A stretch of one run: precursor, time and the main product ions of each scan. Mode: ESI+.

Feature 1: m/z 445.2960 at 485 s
M/Z | 429.3638 | 408.0852 | 407.3033 | 407.2820 | 380.8736 | 343.0096 | 329.2515 | 327.1014 | 323.1995 | 321.1793 | 316.1292 | 299.0540 | 297.1506 | 291.2175 | 284.1665 | 281.1622 | 277.2073 | 243.0329 | 235.1644 | 197.1230 | 192.1003 | 161.1349
Rel. Int. | 251 | 464 | 999 | 387 | 602 | 263 | 251 | 614 | 414 | 301 | 263 | 326 | 389 | 414 | 251 | 333 | 276 | 301 | 351 | 251 | 313 | 338

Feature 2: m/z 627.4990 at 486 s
M/Z | 596.4390 | 595.4340 | 583.2487 | 581.4465 | 502.2558 | 379.3329 | 378.3246 | 377.3199 | 351.2501 | 350.2318 | 349.2375 | 307.2401 | 294.2208 | 293.2257 | 279.2201 | 253.1943 | 252.1890 | 251.1784 | 251.0677 | 250.0677 | 206.0266 | 183.1156
Rel. Int. | 80 | 146 | 61 | 97 | 64 | 64 | 323 | 934 | 168 | 106 | 161 | 92 | 64 | 242 | 68 | 124 | 85 | 96 | 139 | 999 | 77 | 142

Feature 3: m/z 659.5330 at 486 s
M/Z | 657.4443 | 628.4364 | 627.4721 | 627.4061 | 626.4133 | 621.3777 | 599.4670 | 598.4133 | 495.2610 | 378.3288 | 377.3216 | 363.2570 | 351.2421 | 349.2647 | 347.1785 | 283.0973 | 282.0926 | 252.1065 | 251.1845 | 249.1107 | 188.1525 | 174.1365
Rel. Int. | 121 | 430 | 154 | 136 | 170 | 139 | 147 | 136 | 124 | 139 | 249 | 143 | 121 | 121 | 128 | 467 | 999 | 113 | 124 | 143 | 170 | 143

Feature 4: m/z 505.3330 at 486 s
M/Z | 505.3388 | 485.2572 | 478.3498 | 475.3237 | 466.3104 | 465.3445 | 465.3120 | 464.3338 | 464.3053 | 463.3166 | 463.2809 | 445.3095 | 430.2856 | 398.2529 | 361.0486 | 346.0565 | 330.1218 | 299.2648 | 245.2056 | 240.1039 | 95.0839 | 69.0687
Rel. Int. | 230 | 34 | 34 | 38 | 29 | 50 | 268 | 225 | 200 | 999 | 33 | 121 | 30 | 25 | 26 | 88 | 30 | 44 | 33 | 39 | 31 | 96

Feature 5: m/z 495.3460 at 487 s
M/Z | 481.3828 | 480.5197 | 480.3643 | 461.2864 | 455.3157 | 453.3270 | 434.3415 | 396.1826 | 385.2266 | 384.2880 | 372.2370 | 369.2305 | 357.0999 | 297.2146 | 236.1478 | 227.0881 | 200.1333 | 195.1164 | 144.1018 | 131.0669 | 104.1078 | 89.0621
Rel. Int. | 91 | 40 | 999 | 45 | 52 | 96 | 66 | 42 | 56 | 113 | 56 | 89 | 47 | 47 | 550 | 89 | 38 | 70 | 42 | 85 | 38 | 51

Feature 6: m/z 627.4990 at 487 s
M/Z | 587.3857 | 582.4542 | 581.4610 | 579.4390 | 561.5143 | 546.2352 | 524.3914 | 503.3039 | 379.3305 | 378.3172 | 377.3218 | 351.2533 | 349.2327 | 317.2103 | 293.2274 | 253.2041 | 252.1995 | 251.2919 | 251.1763 | 251.0739 | 250.0664 | 183.1183
Rel. Int. | 151 | 153 | 271 | 129 | 171 | 150 | 156 | 177 | 179 | 548 | 688 | 725 | 416 | 166 | 318 | 158 | 192 | 192 | 329 | 366 | 999 | 132

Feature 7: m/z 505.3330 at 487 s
M/Z | 466.3203 | 465.3172 | 464.3204 | 463.3190 | 426.7488 | 279.1223 | 223.1764 | 164.0498 | 147.1184
Rel. Int. | 50 | 191 | 603 | 999 | 21 | 21 | 55 | 37 | 25

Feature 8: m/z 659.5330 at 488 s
M/Z | 657.5406 | 630.1438 | 628.4011 | 627.4738 | 616.4025 | 563.3699 | 551.3264 | 544.3660 | 504.3256 | 495.2532 | 459.3284 | 445.3003 | 385.1541 | 359.3245 | 351.2583 | 351.2433 | 347.1616 | 338.2779 | 282.1020 | 282.0845 | 281.0605 | 269.2528
Rel. Int. | 135 | 505 | 208 | 189 | 146 | 151 | 539 | 123 | 180 | 999 | 185 | 135 | 135 | 118 | 440 | 129 | 174 | 353 | 180 | 207 | 140 | 118

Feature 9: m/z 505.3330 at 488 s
M/Z | 465.3245 | 464.3215 | 463.3644 | 463.3170 | 243.2101
Rel. Int. | 157 | 367 | 38 | 999 | 21

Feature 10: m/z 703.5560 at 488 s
M/Z | 665.4012 | 664.3963 | 351.2590 | 271.0774 | 270.0728
Rel. Int. | 279 | 612 | 20 | 65 | 999

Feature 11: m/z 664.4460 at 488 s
M/Z | 626.3997 | 623.3883 | 608.3975 | 584.1135 | 564.3531 | 552.3221 | 551.3073 | 496.2802 | 495.2636 | 490.1963 | 383.1531 | 377.3206 | 363.1495 | 335.2552 | 320.1879 | 318.2184 | 271.0797 | 270.0712 | 262.2482 | 255.1979 | 250.0682 | 209.9259
Rel. Int. | 29 | 40 | 194 | 29 | 30 | 74 | 57 | 286 | 92 | 92 | 92 | 30 | 30 | 51 | 28 | 30 | 173 | 999 | 34 | 63 | 71 | 29

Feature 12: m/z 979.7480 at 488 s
M/Z | 979.7521 | 817.5535 | 700.3645 | 699.3654 | 699.3392 | 628.5433 | 278.2108 | 131.0871
Rel. Int. | 176 | 205 | 268 | 999 | 370 | 299 | 216 | 198

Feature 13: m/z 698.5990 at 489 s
M/Z | 681.5012 | 623.6642 | 456.1772 | 324.1051 | 313.3045 | 312.2967 | 311.2945 | 286.1001 | 268.9901 | 263.2349 | 109.1034
Rel. Int. | 27 | 21 | 28 | 47 | 50 | 257 | 999 | 35 | 23 | 49 | 30

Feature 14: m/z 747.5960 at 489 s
M/Z | 730.3406 | 717.4342 | 714.4196 | 701.3953 | 672.4746 | 609.1051 | 573.4955 | 534.1792 | 493.3484 | 404.2722 | 377.3173 | 314.1337 | 311.0121 | 280.2164 | 273.1450 | 249.1584 | 246.2363 | 181.1352 | 133.0872 | 122.1024 | 119.0836 | 98.0681
Rel. Int. | 673 | 345 | 345 | 414 | 310 | 466 | 362 | 466 | 448 | 310 | 999 | 845 | 345 | 345 | 414 | 328 | 345 | 466 | 310 | 345 | 431 | 448

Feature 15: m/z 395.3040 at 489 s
M/Z | 379.3109 | 377.3185 | 377.3018 | 363.3074 | 337.2851 | 315.2349 | 311.2392 | 287.1135 | 285.2217 | 283.2000 | 269.2293 | 251.1507 | 242.1982 | 239.1807 | 231.1663 | 217.1590 | 199.1614 | 181.0958 | 171.1163 | 170.1018 | 157.0981 | 87.1107
Rel. Int. | 416 | 999 | 286 | 909 | 327 | 277 | 406 | 396 | 416 | 703 | 485 | 842 | 267 | 287 | 257 | 317 | 327 | 575 | 257 | 268 | 268 | 426

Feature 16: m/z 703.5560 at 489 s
M/Z | 665.4000 | 664.3973 | 271.0784 | 270.0741
Rel. Int. | 278 | 847 | 87 | 999

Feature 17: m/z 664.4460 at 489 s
M/Z | 607.3704 | 551.3447 | 495.2639 | 272.0763 | 271.0749 | 270.0737
Rel. Int. | 23 | 24 | 33 | 22 | 132 | 999

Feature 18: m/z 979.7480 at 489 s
M/Z | 979.7586 | 887.7029 | 818.5255 | 817.5395 | 795.5928 | 726.4733 | 700.3577 | 699.3583 | 584.0688 | 562.4260 | 537.3146 | 506.3108 | 318.2951 | 279.2316 | 86.1055
Rel. Int. | 224 | 167 | 106 | 148 | 99 | 103 | 502 | 999 | 103 | 171 | 114 | 319 | 103 | 110 | 148

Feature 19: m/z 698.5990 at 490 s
M/Z | 656.3919 | 650.5289 | 529.3798 | 479.4026 | 445.3878 | 435.2597 | 380.2927 | 345.2795 | 338.2802 | 335.2508 | 324.0970 | 313.3019 | 312.3041 | 312.2862 | 311.2938 | 310.2741 | 276.0819 | 263.2352 | 248.0964 | 239.1756 | 147.0631 | 75.9919
Rel. Int. | 52 | 40 | 39 | 59 | 40 | 77 | 71 | 37 | 43 | 74 | 35 | 42 | 54 | 157 | 999 | 35 | 51 | 128 | 72 | 69 | 39 | 38

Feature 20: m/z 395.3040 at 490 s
M/Z | 378.3328 | 378.3141 | 377.3105 | 377.2868 | 335.2668 | 311.2326 | 308.3507 | 308.2502 | 307.2543 | 301.2882 | 279.2073 | 269.2347 | 268.1879 | 253.1881 | 241.2047 | 241.1486 | 237.1725 | 200.1595 | 197.1312 | 175.0751 | 109.0998 | 75.0699
Rel. Int. | 415 | 320 | 519 | 679 | 714 | 999 | 363 | 571 | 739 | 272 | 636 | 714 | 324 | 260 | 376 | 234 | 363 | 285 | 467 | 260 | 337 | 258

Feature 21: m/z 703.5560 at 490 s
M/Z | 665.4028 | 664.3975 | 271.0772 | 270.0735
Rel. Int. | 265 | 750 | 90 | 999

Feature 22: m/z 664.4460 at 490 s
M/Z | 272.0786 | 271.0841 | 271.0698 | 270.0723 | 133.0840
Rel. Int. | 26 | 66 | 77 | 999 | 29

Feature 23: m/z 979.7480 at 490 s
M/Z | 979.7617 | 979.7354 | 969.0035 | 910.5056 | 817.5330 | 700.3664 | 699.3607 | 699.3363 | 698.3109 | 655.4823 | 575.3104 | 553.1009 | 507.2807 | 491.4150 | 409.2453 | 376.3109 | 276.0476 | 275.1299 | 275.0658 | 275.0488 | 205.0910 | 145.1063
Rel. Int. | 612 | 177 | 165 | 215 | 388 | 575 | 309 | 186 | 281 | 173 | 182 | 165 | 504 | 190 | 256 | 149 | 999 | 603 | 390 | 957 | 512 | 223

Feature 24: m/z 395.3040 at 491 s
M/Z | 379.3440 | 379.2923 | 377.3205 | 365.3047 | 353.2643 | 325.2546 | 311.2346 | 293.2240 | 271.2052 | 270.1945 | 264.2368 | 255.1817 | 253.1929 | 251.1907 | 251.1803 | 243.1733 | 239.1815 | 231.1766 | 227.1416 | 225.1725 | 215.1595 | 213.1591
Rel. Int. | 226 | 467 | 711 | 270 | 489 | 408 | 554 | 999 | 263 | 474 | 394 | 525 | 263 | 775 | 413 | 241 | 525 | 394 | 212 | 248 | 219 | 248

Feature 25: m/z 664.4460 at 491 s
M/Z | 664.4407 | 551.3303 | 439.1937 | 272.0627 | 271.0717 | 270.0746
Rel. Int. | 56 | 70 | 29 | 30 | 169 | 999

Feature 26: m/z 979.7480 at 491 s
M/Z | 874.2940 | 699.3670 | 615.5068 | 574.3250 | 555.4022 | 552.1025 | 395.3427 | 277.0461 | 276.0500 | 255.0250 | 251.0259 | 231.2175 | 190.1307 | 142.0300 | 119.0814
Rel. Int. | 74 | 227 | 119 | 79 | 74 | 74 | 69 | 628 | 999 | 74 | 104 | 73 | 113 | 64 | 74

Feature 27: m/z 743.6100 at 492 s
M/Z | 705.3467 | 705.3189 | 617.5052 | 604.5383 | 603.5408 | 603.5176 | 602.5239 | 581.2306 | 509.6564 | 458.2304 | 457.2804 | 457.2622 | 457.2456 | 450.1580 | 392.2904 | 389.3147 | 310.0168 | 289.3244 | 248.0851 | 184.0776 | 103.1327 | 102.1290
Rel. Int. | 38 | 34 | 35 | 138 | 331 | 78 | 112 | 35 | 31 | 58 | 55 | 106 | 70 | 31 | 46 | 29 | 70 | 37 | 32 | 37 | 57 | 999

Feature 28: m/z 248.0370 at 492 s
M/Z | 236.1574 | 230.0812 | 219.1194 | 207.0306 | 206.0461 | 204.0329 | 193.0357 | 193.0262 | 192.0299 | 192.0202 | 184.0766 | 164.0312 | 161.1364 | 158.0995 | 139.0158 | 138.0173 | 136.0393 | 122.0896 | 119.0840 | 115.0565 | 111.0804 | 109.0630
Rel. Int. | 53 | 91 | 74 | 154 | 999 | 124 | 168 | 127 | 410 | 205 | 70 | 44 | 48 | 49 | 51 | 510 | 97 | 95 | 87 | 55 | 234 | 146

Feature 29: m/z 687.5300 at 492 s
M/Z | 644.4183 | 643.4442 | 643.4166 | 642.4162 | 396.3337 | 395.3313 | 378.3189 | 311.2352 | 249.0959 | 248.0931 | 206.0499
Rel. Int. | 25 | 26 | 45 | 211 | 25 | 87 | 20 | 34 | 197 | 999 | 29

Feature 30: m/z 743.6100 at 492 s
M/Z | 741.4816 | 705.3175 | 704.3413 | 696.3649 | 605.5486 | 604.5339 | 603.5261 | 601.5209 | 600.5191 | 555.3583 | 504.3758 | 459.2522 | 457.5382 | 457.2534 | 318.2902 | 310.0172 | 303.3128 | 270.0634 | 147.1288 | 103.1314 | 102.1285 | 74.0956
Rel. Int. | 44 | 53 | 85 | 35 | 34 | 290 | 298 | 41 | 41 | 33 | 33 | 56 | 90 | 65 | 48 | 69 | 44 | 35 | 34 | 83 | 999 | 124

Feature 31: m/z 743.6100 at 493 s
M/Z | 705.3914 | 619.4779 | 605.5380 | 604.5333 | 603.5366 | 601.5189 | 458.2463 | 457.2619 | 457.2441 | 447.2533 | 437.3103 | 423.3386 | 333.1336 | 310.0105 | 307.2455 | 300.1692 | 249.0905 | 184.0704 | 143.0915 | 103.1295 | 102.1278 | 81.0712
Rel. Int. | 52 | 41 | 38 | 135 | 345 | 68 | 27 | 97 | 95 | 27 | 127 | 33 | 46 | 89 | 27 | 39 | 33 | 31 | 50 | 106 | 999 | 37

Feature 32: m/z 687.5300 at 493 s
M/Z | 643.4387 | 643.4123 | 642.4105 | 395.3337 | 377.3235 | 354.1435 | 311.2485 | 293.2243 | 272.0812 | 270.2389 | 251.1816 | 249.0914 | 248.0913 | 152.0598 | 93.0695
Rel. Int. | 22 | 51 | 145 | 95 | 30 | 33 | 22 | 26 | 20 | 20 | 55 | 169 | 999 | 20 | 22

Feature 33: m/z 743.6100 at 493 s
M/Z | 742.0167 | 722.3604 | 652.4503 | 643.4244 | 604.5469 | 604.5224 | 603.5717 | 603.5385 | 601.5103 | 458.2594 | 457.2459 | 354.0960 | 337.2756 | 317.2002 | 311.0081 | 310.0049 | 308.2895 | 247.2391 | 246.2377 | 175.0900 | 103.1336 | 102.1270
Rel. Int. | 52 | 97 | 49 | 52 | 397 | 107 | 128 | 959 | 85 | 193 | 121 | 49 | 59 | 85 | 62 | 196 | 64 | 93 | 46 | 64 | 201 | 999

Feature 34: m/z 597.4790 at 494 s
M/Z | 586.7064 | 581.4614 | 581.4365 | 581.3533 | 580.5067 | 580.4424 | 579.4329 | 549.7883 | 530.8026 | 470.2979 | 320.2302 | 319.2210 | 306.7491 | 301.2044 | 294.2086 | 273.1707 | 259.0620 | 190.0536 | 177.8605 | 125.8527 | 125.0597 | 81.0390
Rel. Int. | 44 | 94 | 34 | 44 | 29 | 466 | 999 | 31 | 30 | 31 | 99 | 265 | 113 | 89 | 31 | 30 | 57 | 43 | 36 | 51 | 50 | 32

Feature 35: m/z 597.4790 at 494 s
M/Z | 581.4510 | 581.4223 | 580.4421 | 579.5725 | 579.4380 | 333.8009 | 320.2259 | 319.2234 | 301.2140 | 173.0779 | 143.9639
Rel. Int. | 123 | 28 | 426 | 25 | 999 | 27 | 84 | 471 | 35 | 100 | 42

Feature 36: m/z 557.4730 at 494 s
M/Z | 540.4527 | 539.4400 | 521.4352 | 473.3506 | 447.3540 | 397.2911 | 361.2765 | 347.2905 | 333.2568 | 325.2417 | 313.2438 | 305.2545 | 305.2350 | 301.2986 | 292.2375 | 279.2337 | 276.2653 | 175.1533 | 173.1262 | 161.1345 | 159.1189 | 123.1219
Rel. Int. | 432 | 877 | 618 | 541 | 488 | 365 | 517 | 523 | 541 | 333 | 410 | 506 | 433 | 860 | 333 | 983 | 369 | 305 | 356 | 999 | 303 | 470

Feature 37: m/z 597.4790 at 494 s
M/Z | 581.4487 | 580.4437 | 579.6625 | 579.6095 | 579.4366 | 321.2343 | 320.2184 | 319.2231 | 301.2173 | 301.2038
Rel. Int. | 87 | 425 | 30 | 27 | 999 | 24 | 50 | 423 | 21 | 28

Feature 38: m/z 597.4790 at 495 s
M/Z | 581.4399 | 580.4362 | 579.4398 | 320.2289 | 319.2242 | 302.2180 | 301.2110
Rel. Int. | 126 | 555 | 999 | 119 | 662 | 49 | 43

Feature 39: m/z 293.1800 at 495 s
M/Z | 277.2708 | 259.2157 | 251.0424 | 250.1656 | 249.1600 | 237.1738 | 235.1394 | 228.1868 | 227.1787 | 225.1619 | 214.1733 | 213.1638 | 195.1141 | 185.1283 | 183.1212 | 171.1163 | 169.1026 | 166.0851 | 164.0613 | 145.1041 | 135.0459 | 119.0838
Rel. Int. | 217 | 208 | 163 | 190 | 217 | 999 | 163 | 154 | 208 | 388 | 154 | 370 | 172 | 605 | 244 | 379 | 244 | 235 | 181 | 226 | 154 | 197

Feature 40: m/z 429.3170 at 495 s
M/Z | 412.3347 | 411.3167 | 393.3289 | 360.2608 | 302.2588 | 283.1970 | 263.1688 | 249.1737 | 246.1466 | 239.1526 | 219.1375 | 211.1430 | 200.1560 | 199.1461 | 191.1772 | 189.0965 | 188.2220 | 187.1152 | 149.1355 | 133.0983 | 131.0868 | 121.0980
Rel. Int. | 255 | 944 | 355 | 489 | 877 | 300 | 311 | 366 | 244 | 255 | 855 | 999 | 433 | 378 | 300 | 266 | 400 | 311 | 441 | 511 | 453 | 778

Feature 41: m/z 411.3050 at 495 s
M/Z | 396.2841 | 395.3236 | 394.3224 | 393.3751 | 393.3188 | 340.2289 | 337.2918 | 336.2679 | 335.2769 | 323.2348 | 309.2161 | 250.1705 | 223.1539 | 213.1562 | 192.1124 | 191.1073 | 187.1359 | 171.0766 | 153.0517 | 149.0758 | 143.0842 | 131.0875
Rel. Int. | 250 | 195 | 328 | 187 | 999 | 750 | 195 | 305 | 297 | 406 | 234 | 273 | 219 | 655 | 227 | 242 | 180 | 312 | 180 | 187 | 320 | 219

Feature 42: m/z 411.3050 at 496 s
M/Z | 411.3009 | 395.3173 | 394.3002 | 393.3116 | 376.3059 | 337.2451 | 335.2831 | 323.2374 | 311.2422 | 287.2013 | 284.2543 | 269.1881 | 251.1860 | 241.1971 | 199.1410 | 191.1074 | 186.1404 | 175.1116 | 159.1192 | 146.1013 | 123.1189 | 95.0873
Rel. Int. | 910 | 447 | 476 | 999 | 553 | 461 | 984 | 538 | 953 | 676 | 430 | 538 | 429 | 937 | 661 | 561 | 476 | 569 | 615 | 430 | 691 | 553

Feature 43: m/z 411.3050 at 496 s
M/Z | 411.3004 | 393.3133 | 385.3401 | 367.2868 | 366.3243 | 365.3245 | 336.2737 | 335.2539 | 317.2437 | 313.2533 | 284.1737 | 283.2432 | 279.2023 | 270.1883 | 245.1498 | 238.0783 | 195.1198 | 187.1532 | 185.0987 | 175.1132 | 135.0779 | 134.9807
Rel. Int. | 999 | 821 | 616 | 479 | 627 | 536 | 365 | 581 | 309 | 387 | 331 | 399 | 331 | 376 | 490 | 878 | 410 | 427 | 616 | 433 | 331 | 399

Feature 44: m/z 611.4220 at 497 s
M/Z | 601.7178 | 463.3304 | 379.3212 | 378.3224 | 377.3185 | 311.2881 | 303.2540 | 293.2514 | 293.1448 | 253.1937 | 252.1821 | 251.1759 | 237.1633 | 235.0810 | 234.0738 | 217.0551 | 211.1479 | 183.1127 | 155.0823 | 128.0636 | 114.8491 | 69.0724
Rel. Int. | 58 | 63 | 45 | 379 | 999 | 51 | 43 | 94 | 50 | 99 | 106 | 256 | 48 | 95 | 651 | 38 | 70 | 67 | 49 | 45 | 47 | 66

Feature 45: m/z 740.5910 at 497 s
M/Z | 726.6566 | 724.9622 | 723.1792 | 712.4190 | 697.4431 | 695.7179 | 603.5224 | 601.5319 | 601.5074 | 600.5048 | 599.4964 | 474.3163 | 467.3775 | 457.2144 | 377.3301 | 337.2791 | 318.3112 | 318.2960 | 300.2897 | 279.6885 | 137.0832 | 127.1116
Rel. Int. | 89 | 60 | 28 | 30 | 30 | 36 | 72 | 25 | 70 | 471 | 999 | 32 | 28 | 63 | 30 | 35 | 33 | 54 | 22 | 23 | 23 | 28

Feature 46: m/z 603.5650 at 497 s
M/Z | 566.3825 | 558.2651 | 537.0622 | 466.4821 | 451.3096 | 432.1878 | 418.2180 | 398.1676 | 389.2812 | 320.0488 | 309.2046 | 266.2463 | 265.2575 | 259.1585 | 247.2358 | 196.0928 | 165.1723 | 148.0694 | 137.1475 | 121.0985 | 71.0860 | 55.0551
Rel. Int. | 240 | 999 | 155 | 178 | 248 | 186 | 124 | 139 | 139 | 194 | 263 | 123 | 108 | 217 | 163 | 178 | 217 | 147 | 271 | 542 | 124 | 122

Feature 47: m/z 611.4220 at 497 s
M/Z | 379.3300 | 378.3214 | 377.3205 | 335.2781 | 293.2240 | 284.2327 | 283.2445 | 253.2803 | 253.1873 | 252.1845 | 251.1851 | 235.0762 | 234.0797 | 234.0681 | 211.1483 | 185.1302 | 183.1163 | 182.1095 | 171.1143 | 163.1570 | 157.1021 | 107.0872
Rel. Int. | 126 | 496 | 999 | 55 | 233 | 52 | 63 | 69 | 127 | 154 | 59 | 98 | 314 | 292 | 51 | 59 | 69 | 58 | 52 | 95 | 63 | 49

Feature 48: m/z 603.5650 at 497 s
M/Z | 592.2118 | 588.3758 | 563.3514 | 543.3994 | 542.2322 | 495.2615 | 416.2557 | 392.2916 | 365.2919 | 322.2917 | 298.7830 | 266.2617 | 265.2501 | 225.1583 | 212.1263 | 211.0212 | 210.0216 | 152.9812 | 151.1125 | 98.1046 | 97.0967 | 95.0868
Rel. Int. | 327 | 384 | 423 | 307 | 961 | 346 | 288 | 250 | 442 | 327 | 634 | 303 | 500 | 461 | 307 | 300 | 346 | 999 | 480 | 269 | 404 | 250

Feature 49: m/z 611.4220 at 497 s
M/Z | 611.4291 | 571.3300 | 553.2460 | 503.3872 | 379.3224 | 378.3198 | 377.3191 | 297.2523 | 293.2347 | 254.1921 | 252.1784 | 251.1791 | 245.2199 | 234.0736 | 227.1758 | 225.1632 | 211.1443 | 195.1228 | 183.1120 | 175.1522 | 157.1008 | 125.1320
Rel. Int. | 180 | 251 | 195 | 125 | 82 | 498 | 999 | 62 | 198 | 54 | 134 | 242 | 163 | 938 | 57 | 71 | 75 | 133 | 68 | 64 | 77 | 56

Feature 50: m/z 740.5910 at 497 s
M/Z | 722.5839 | 722.4692 | 665.3234 | 641.5142 | 613.3935 | 603.5389 | 602.5007 | 601.5156 | 601.4855 | 600.5073 | 599.5038 | 463.1535 | 383.1977 | 379.3141 | 319.2450 | 318.3012 | 306.2788 | 267.1786 | 229.1960 | 135.1198 | 123.1192 | 120.9645
Rel. Int. | 42 | 23 | 33 | 24 | 50 | 30 | 44 | 122 | 58 | 274 | 999 | 24 | 23 | 37 | 29 | 267 | 57 | 47 | 27 | 52 | 31 | 23

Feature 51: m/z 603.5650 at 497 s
M/Z | 584.4589 | 567.5192 | 566.3755 | 518.2938 | 453.3604 | 446.1140 | 353.2797 | 343.1728 | 322.2602 | 306.2840 | 261.2183 | 247.2380 | 212.1296 | 205.1445 | 149.1309 | 136.1212 | 121.0927 | 109.0995 | 109.0650 | 97.0647 | 67.0590 | 55.0505
Rel. Int. | 450 | 241 | 307 | 165 | 165 | 384 | 527 | 175 | 198 | 165 | 461 | 999 | 219 | 780 | 209 | 263 | 439 | 154 | 263 | 206 | 395 | 187

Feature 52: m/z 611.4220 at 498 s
M/Z | 611.4176 | 519.4088 | 475.7431 | 453.3274 | 448.3403 | 378.3170 | 377.3179 | 356.0671 | 321.2663 | 294.2266 | 293.2321 | 293.2176 | 283.2314 | 252.1842 | 251.1855 | 237.1577 | 236.0910 | 234.0808 | 234.0664 | 201.0262 | 185.1367 | 133.0932
Rel. Int. | 86 | 91 | 91 | 81 | 73 | 494 | 999 | 109 | 132 | 73 | 141 | 163 | 122 | 111 | 173 | 118 | 116 | 221 | 423 | 73 | 72 | 78

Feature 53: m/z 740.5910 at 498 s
M/Z | 700.4147 | 619.4832 | 603.5284 | 602.5354 | 601.5219 | 600.5014 | 599.5042 | 577.5270 | 458.2296 | 457.2511 | 423.3151 | 422.2789 | 374.1296 | 365.1462 | 364.1407 | 319.2987 | 318.2964 | 306.2818 | 102.1240
Rel. Int. | 24 | 44 | 22 | 26 | 143 | 359 | 999 | 21 | 32 | 21 | 21 | 40 | 43 | 41 | 22 | 24 | 130 | 29 | 28

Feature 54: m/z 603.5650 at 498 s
M/Z | 585.4018 | 561.3575 | 561.2601 | 477.3462 | 460.2584 | 443.1324 | 429.3029 | 376.3230 | 349.2051 | 344.1458 | 325.2207 | 276.2858 | 265.2478 | 247.2438 | 233.0554 | 210.0270 | 177.0571 | 167.0745 | 165.1632 | 135.1149 | 111.1158 | 107.0872
Rel. Int. | 229 | 409 | 217 | 999 | 229 | 193 | 193 | 337 | 253 | 349 | 205 | 205 | 843 | 554 | 349 | 289 | 589 | 250 | 831 | 686 | 241 | 867

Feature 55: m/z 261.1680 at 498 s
M/Z | 244.2082 | 243.2097 | 242.2036 | 235.1485 | 218.1118 | 197.0984 | 187.1481 | 179.1442 | 173.1369 | 162.1296 | 159.1094 | 149.1311 | 145.1068 | 135.1196 | 123.0818 | 116.0606 | 107.0824 | 93.0713 | 79.0533 | 67.0550
Rel. Int. | 139 | 999 | 278 | 131 | 104 | 156 | 106 | 229 | 179 | 147 | 123 | 188 | 196 | 229 | 180 | 172 | 156 | 131 | 147 | 136

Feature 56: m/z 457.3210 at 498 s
M/Z | 457.3241 | 426.3103 | 425.3054 | 415.2175 | 407.2896 | 383.2955 | 381.2815 | 365.2867 | 355.2297 | 339.2550 | 329.1981 | 302.1807 | 301.1794 | 284.1685 | 283.1683 | 247.1318 | 241.1593 | 223.1495 | 203.0705 | 191.0700 | 187.0780 | 105.0752
Rel. Int. | 212 | 236 | 999 | 114 | 421 | 112 | 91 | 67 | 89 | 98 | 71 | 118 | 762 | 216 | 390 | 85 | 72 | 88 | 130 | 155 | 113 | 62

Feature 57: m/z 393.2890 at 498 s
M/Z | 378.3288 | 377.3139 | 375.3033 | 335.2710 | 312.2409 | 311.2290 | 307.2433 | 306.2324 | 293.2220 | 280.0823 | 267.1757 | 255.1753 | 251.1721 | 235.1449 | 215.1381 | 210.1363 | 199.1514 | 197.1297 | 195.1172 | 185.1048 | 143.0847 | 107.0835
Rel. Int. | 508 | 999 | 628 | 335 | 183 | 687 | 294 | 186 | 524 | 273 | 167 | 248 | 194 | 180 | 254 | 161 | 245 | 260 | 229 | 198 | 183 | 186

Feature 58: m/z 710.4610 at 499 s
M/Z | 693.3757 | 681.3851 | 672.4139 | 672.3727 | 672.3489 | 669.4269 | 668.6221 | 668.4170 | 653.4661 | 652.4503 | 651.4656 | 646.4584 | 596.4757 | 536.3491 | 410.3563 | 374.2399 | 335.2639 | 319.2144 | 274.0837 | 272.0616 | 270.0798 | 204.1333
Rel. Int. | 578 | 386 | 508 | 534 | 834 | 687 | 771 | 876 | 999 | 649 | 894 | 736 | 403 | 911 | 421 | 614 | 368 | 741 | 491 | 483 | 596 | 526

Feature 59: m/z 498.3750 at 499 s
M/Z | 498.3768 | 482.3837 | 481.3709 | 480.3634 | 461.3155 | 457.3137 | 432.2641 | 390.2706 | 381.2736 | 377.2845 | 347.2458 | 339.1974 | 323.1625 | 243.1386 | 236.1756 | 236.1576 | 236.1436 | 234.1212 | 229.1240 | 165.0846 | 144.1088 | 134.0869
Rel. Int. | 999 | 60 | 141 | 323 | 173 | 27 | 20 | 24 | 41 | 32 | 21 | 44 | 76 | 37 | 26 | 83 | 158 | 20 | 36 | 24 | 37 | 26

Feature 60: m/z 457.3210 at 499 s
M/Z | 427.3117 | 426.3112 | 425.3049 | 408.3069 | 407.2929 | 383.2943 | 355.2220 | 341.2126 | 323.2011 | 302.1778 | 301.1794 | 293.1960 | 284.1753 | 283.1685 | 259.1702 | 241.1527 | 225.1239 | 215.1378 | 203.0693 | 193.0882 | 191.0714 | 187.0772
Rel. Int. | 64 | 242 | 999 | 117 | 413 | 55 | 130 | 77 | 52 | 174 | 500 | 59 | 42 | 306 | 57 | 54 | 53 | 55 | 199 | 117 | 126 | 91

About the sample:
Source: Lecanicillium psalliotae
MS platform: Xevo TQ MS
Medium: oats
Strain: H35
Data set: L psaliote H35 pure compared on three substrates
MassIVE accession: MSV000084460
